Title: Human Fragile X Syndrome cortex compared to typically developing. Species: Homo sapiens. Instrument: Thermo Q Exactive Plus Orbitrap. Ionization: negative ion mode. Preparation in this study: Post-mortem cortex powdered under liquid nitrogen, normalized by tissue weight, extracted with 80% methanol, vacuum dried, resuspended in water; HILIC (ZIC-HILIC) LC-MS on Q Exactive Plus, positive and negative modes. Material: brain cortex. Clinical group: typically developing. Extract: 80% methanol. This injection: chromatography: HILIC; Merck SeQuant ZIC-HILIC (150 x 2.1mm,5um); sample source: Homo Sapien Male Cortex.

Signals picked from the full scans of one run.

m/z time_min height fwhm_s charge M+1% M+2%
736.357 1.69 5.0e4 6 - - -
229.373 1.69 4.3e4 10 - - -
277.145 1.69 4.1e4 19 - - -
611.651 1.69 3.1e5 12 3 67 -
621.330 1.69 2.5e5 14 1 12 -
271.228 1.69 2.4e5 14 - - -
602.329 1.69 1.2e5 22 - - -
284.223 1.69 7.1e4 14 - - -
437.268 1.69 5.3e4 35 - - -
599.361 1.69 4.3e4 26 - - -
583.326 1.69 4.1e4 22 - - -
569.273 1.71 2.5e5 22 - - -
255.070 1.71 1.8e5 8 1 17 -
903.968 1.71 1.7e5 13 2 62 -
621.302 1.71 1.5e5 23 - - -
197.154 1.71 7.6e4 12 - - -
255.197 1.71 6.3e4 12 - - -
270.216 1.71 6.0e4 15 - - -
283.192 1.71 5.4e4 14 - - -
162.957 1.71 4.5e4 7 - - -
239.165 1.71 3.7e4 13 - - -
464.315 1.72 4.9e4 29 1 28 -
611.317 1.74 3.9e5 12 1 26 -
213.186 1.74 1.8e5 17 - - -
254.623 1.74 1.0e5 13 - - -
239.129 1.74 9.6e4 9 - - -
917.556 1.74 9.6e4 14 - - -
183.138 1.74 9.3e4 19 - - -
241.181 1.74 9.1e4 14 - - -
335.223 1.74 8.6e4 14 - - -
595.290 1.74 8.5e4 20 1 33 -
478.294 1.74 8.3e4 29 - - -
928.470 1.74 8.1e4 16 - - -
260.638 1.74 5.8e4 12 - - -
621.999 1.74 5.4e4 12 - - -
285.134 1.74 5.0e4 29 - - -
173.046 1.74 4.4e4 9 - - -
352.222 1.74 4.2e4 14 - - -
134.046 1.74 4.2e4 22 - - -
315.254 1.74 3.5e4 16 - - -
349.202 1.74 3.5e4 14 - - -
236.096 1.74 1.9e5 7 - - -
523.287 1.74 1.7e5 23 - - -
585.305 1.74 1.7e5 23 1 29 -
244.138 1.74 1.5e5 11 - - -
621.665 1.74 1.2e5 13 - - -
327.127 1.74 1.1e5 10 1 12 -
249.149 1.74 7.6e4 20 - - -
599.271 1.74 7.3e4 23 - - -
390.232 1.74 6.6e4 20 - - -
343.158 1.74 5.5e4 13 - - -
285.207 1.74 5.3e4 20 - - -
622.307 1.74 4.5e4 25 - - -
297.080 1.74 4.1e4 9 - - -
357.174 1.74 3.8e4 14 - - -
145.051 1.76 3.5e5 9 - - -
269.140 1.76 3.2e5 11 1 18 -
241.054 1.76 2.1e5 9 - - -
134.035 1.76 2.0e5 9 - - -
118.040 1.76 1.9e5 12 - - -
131.035 1.76 1.9e5 9 - - -
157.051 1.76 1.7e5 9 - - -
940.500 1.76 1.5e5 14 - - -
926.487 1.76 1.4e5 16 - - -
124.050 1.76 1.1e5 7 - - -
154.063 1.76 8.1e4 13 - - -
288.128 1.76 7.8e4 9 - - -
225.149 1.76 7.7e4 12 - - -
177.077 1.76 6.9e4 6 - - -
198.078 1.76 6.7e4 7 - - -
311.223 1.76 6.7e4 19 - - -
107.024 1.76 6.4e4 13 - - -
213.078 1.76 6.4e4 9 - - -
215.165 1.76 6.0e4 20 - - -
161.045 1.76 5.2e4 7 - - -
137.035 1.76 5.2e4 6 - - -
255.222 1.76 5.0e4 4 - - -
612.655 1.76 5.0e4 12 - - -
183.067 1.76 4.8e4 6 - - -
225.089 1.76 4.3e4 9 - - -
256.101 1.77 1.5e5 13 - - -
336.128 1.77 8.4e4 12 - - -
570.279 1.77 6.3e4 25 - - -
391.213 1.77 5.8e4 20 1 30 -
167.143 1.79 2.0e5 12 - - -
351.218 1.79 1.4e5 14 - - -
147.067 1.79 1.2e5 10 - - -
175.062 1.79 9.5e4 7 - - -
194.100 1.79 9.3e4 9 - - -
186.078 1.79 8.8e4 12 - - -
261.646 1.79 7.4e4 22 - - -
942.485 1.79 7.3e4 20 - - -
238.078 1.79 6.6e4 10 - - -
238.091 1.79 6.5e4 10 - - -
207.138 1.79 5.3e4 14 - - -
375.218 1.79 5.3e4 16 - - -
223.134 1.79 4.6e4 20 - - -
212.111 1.79 3.9e4 7 - - -
311.654 1.79 3.8e4 23 - - -
227.165 1.79 5.3e4 12 - - -
